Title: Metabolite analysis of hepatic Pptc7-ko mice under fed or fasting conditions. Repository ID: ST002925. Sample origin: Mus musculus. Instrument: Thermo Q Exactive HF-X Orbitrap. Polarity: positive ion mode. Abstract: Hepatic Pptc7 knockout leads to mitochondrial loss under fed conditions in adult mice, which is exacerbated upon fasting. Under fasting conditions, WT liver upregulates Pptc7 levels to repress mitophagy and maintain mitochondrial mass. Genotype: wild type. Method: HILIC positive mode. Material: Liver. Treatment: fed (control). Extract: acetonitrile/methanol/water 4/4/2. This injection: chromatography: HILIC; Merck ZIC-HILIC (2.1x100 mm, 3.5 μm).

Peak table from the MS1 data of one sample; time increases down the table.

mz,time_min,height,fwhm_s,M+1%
99.079,23.12,6.9e5,5,-
139.050,23.12,2.9e5,12,-
106.053,23.13,2.5e5,11,-
82.049,23.16,2.7e6,13,-
112.051,23.16,1.9e6,11,-
102.055,23.16,5.6e5,16,-
111.067,23.17,6.8e5,13,-
126.094,23.17,4.8e5,8,-
114.092,23.17,3.4e5,19,-
138.103,23.19,1.6e6,18,9
181.108,23.19,7.1e5,20,-
167.112,23.19,4.6e5,12,-
154.061,23.19,2.6e5,14,-
83.056,23.20,1.7e6,3,-
113.035,23.20,2.9e5,22,-
129.055,23.21,2.4e5,13,-
130.050,23.22,1.7e6,54,8
100.040,23.22,1.5e6,17,-
69.045,23.22,4.0e5,62,-
106.040,23.22,2.6e5,15,-
99.079,23.23,1.5e6,6,-
92.037,23.23,1.5e6,17,-
109.064,23.23,3.9e5,23,-
124.014,23.25,4.2e5,13,-
124.159,23.26,2.8e5,7,-
81.093,23.26,2.8e5,6,-
167.106,23.26,2.5e5,14,-
107.086,23.27,2.3e5,11,-
164.095,23.28,2.4e5,16,-
127.112,23.28,2.3e5,10,-
124.426,23.29,1.2e6,5,-
123.749,23.29,1.1e6,5,-
123.414,23.29,6.0e5,9,-
122.746,23.29,5.7e5,3,-
130.086,23.29,2.7e5,19,-
156.077,23.30,2.2e6,19,9
165.077,23.31,2.1e6,15,-
123.056,23.31,1.0e6,11,-
83.025,23.31,4.8e5,14,-
176.093,23.31,4.6e5,7,-
138.090,23.31,2.6e5,8,-
178.109,23.32,2.1e6,49,-
391.284,23.32,4.7e5,28,-
150.079,23.32,3.7e5,7,-
123.385,23.32,2.9e5,4,-
83.061,23.33,2.8e6,4,-
108.056,23.33,1.2e6,32,-
150.066,23.33,5.7e5,13,-
95.024,23.33,5.2e5,53,-
152.046,23.33,4.0e5,22,-
221.103,23.33,3.9e5,18,-
152.106,23.33,3.6e5,11,-
111.079,23.34,1.5e6,26,-
140.071,23.34,2.1e5,30,-
100.040,23.35,1.7e6,15,-
126.094,23.35,1.1e6,19,-
138.098,23.35,8.1e5,22,-
85.065,23.35,2.3e5,11,-
162.090,23.36,1.1e6,25,-
83.050,23.36,7.7e5,9,-
84.081,23.36,2.4e5,59,-
124.113,23.38,5.5e5,15,-
100.064,23.39,2.7e6,14,-
72.069,23.39,1.6e6,4,-
70.066,23.39,6.5e5,14,-
169.072,23.39,6.1e5,20,-
86.044,23.39,3.2e5,23,-
150.103,23.40,4.6e5,20,-
134.071,23.41,1.2e6,14,-
88.076,23.41,5.7e5,15,-
147.066,23.41,3.3e5,6,-
164.118,23.41,2.9e5,15,-
125.181,23.41,2.1e5,7,-
145.050,23.41,2.1e5,13,-
83.061,23.42,2.7e6,5,-
123.168,23.42,2.4e6,9,-
122.990,23.42,2.1e6,5,-
97.077,23.42,1.2e6,3,-
82.101,23.42,8.3e5,8,-
82.005,23.42,7.9e5,5,-
123.749,23.42,7.3e5,6,-
106.040,23.42,4.7e5,8,-
123.385,23.42,3.5e5,3,-
124.795,23.42,2.8e5,6,-
137.090,23.42,2.8e5,9,-
122.386,23.42,2.3e5,7,-
81.092,23.42,2.2e5,3,-
123.105,23.43,3.1e5,18,-
109.064,23.43,2.9e5,8,-
103.039,23.43,2.6e5,24,-
83.050,23.44,9.6e5,19,-
85.048,23.44,3.1e5,48,-
124.177,23.47,1.5e6,6,-
124.426,23.52,6.7e5,8,-
123.749,23.52,6.6e5,8,-
124.062,23.53,2.8e5,17,-
83.061,23.54,1.3e6,3,-
67.030,23.56,2.8e6,5,-
126.094,23.57,7.1e5,10,-
123.414,23.57,6.0e5,8,-
122.746,23.57,5.9e5,8,-
85.029,23.57,4.1e5,65,-
137.060,23.59,2.6e5,24,-
123.008,23.60,2.8e5,5,-
285.279,23.62,2.1e5,11,-
122.993,23.66,6.4e5,2,-
123.999,23.66,6.3e5,2,-
82.101,23.66,6.1e5,2,-
82.006,23.66,2.7e5,3,-
83.061,23.67,1.8e6,6,-
95.061,23.67,9.4e5,6,-
97.077,23.67,7.2e5,4,-
122.071,23.67,6.5e5,4,-
96.069,23.68,5.5e5,5,-
175.098,23.68,3.6e5,4,-
147.067,23.68,2.5e5,4,-
188.093,23.68,2.3e5,8,-
83.061,23.70,2.1e6,17,-
106.040,23.70,4.1e5,4,-
69.045,23.70,2.9e5,6,-
173.082,23.70,2.5e5,10,-
124.159,23.71,2.9e5,17,-
123.151,23.71,2.9e5,15,-
123.056,23.72,6.8e5,5,-
98.048,23.74,3.0e6,20,-
83.050,23.74,7.7e5,7,-
126.094,23.75,6.0e5,3,-
123.056,23.75,5.3e5,4,-
123.104,23.75,3.0e5,7,-
257.247,23.75,2.8e5,28,-
100.064,23.76,1.4e6,8,-
115.076,23.76,5.1e5,81,-
123.749,23.76,5.0e5,4,-
124.426,23.76,5.0e5,3,-
123.414,23.76,4.7e5,4,-
122.746,23.76,4.3e5,6,-
73.065,23.76,3.1e5,44,-
116.071,23.76,2.2e5,55,-
123.008,23.78,4.3e5,5,-
124.014,23.78,3.6e5,8,-
97.077,23.80,8.2e5,2,-
106.040,23.80,4.1e5,8,-
200.093,23.80,3.1e5,16,-
70.066,23.81,7.4e5,31,-
123.056,23.82,6.7e5,3,-
141.091,23.83,2.3e5,22,-
124.177,23.85,1.2e6,9,-
126.094,23.85,5.9e5,12,-
122.992,23.87,6.7e5,7,-
123.999,23.87,6.0e5,10,-
82.006,23.87,2.2e5,6,-
97.077,23.88,5.7e5,5,-
124.062,23.89,2.4e5,14,-
123.415,23.90,5.2e5,5,-
124.426,23.90,4.4e5,6,-
122.990,23.92,1.3e6,4,-
123.997,23.92,1.2e6,4,-
84.056,23.93,1.1e6,17,-
123.169,23.93,6.9e5,4,-
82.005,23.93,4.6e5,3,-
123.056,23.94,5.6e5,10,-
99.075,23.96,2.4e5,17,-
140.058,24.01,3.0e6,57,-
84.056,24.01,1.2e6,5,-
97.065,24.01,2.4e5,68,-
125.085,24.02,2.3e6,4,-
83.050,24.03,8.6e5,27,-
84.056,24.05,1.1e6,27,-
98.048,24.06,3.0e6,16,-
83.061,24.07,1.2e6,5,-
123.997,24.07,1.1e6,7,-
122.990,24.07,1.1e6,5,-
124.177,24.09,1.4e6,7,-
141.091,24.09,2.2e5,30,-
100.040,24.10,1.7e6,35,-
159.066,24.10,2.5e5,7,-
148.074,24.10,2.2e5,7,-
123.056,24.11,6.3e5,19,-
124.113,24.11,3.0e5,34,-
123.414,24.12,7.8e5,7,-
122.746,24.12,7.6e5,7,-
124.426,24.12,7.0e5,7,-
123.749,24.12,6.6e5,4,-
81.872,24.12,2.1e5,11,-
106.040,24.13,2.9e5,7,-
123.104,24.14,3.2e5,16,-
83.061,24.17,1.3e6,7,-
95.061,24.17,9.3e5,7,-
122.071,24.17,6.0e5,10,-
96.069,24.17,5.7e5,13,-
148.087,24.17,5.3e5,8,-
97.077,24.17,4.5e5,8,-
122.990,24.20,1.3e6,3,-
123.997,24.20,1.1e6,4,-
82.005,24.20,4.8e5,7,-
99.056,24.22,2.8e6,32,-
124.062,24.23,3.7e5,5,-
123.170,24.25,1.2e6,5,-
124.178,24.25,8.2e5,5,-
122.059,24.25,2.5e5,26,-
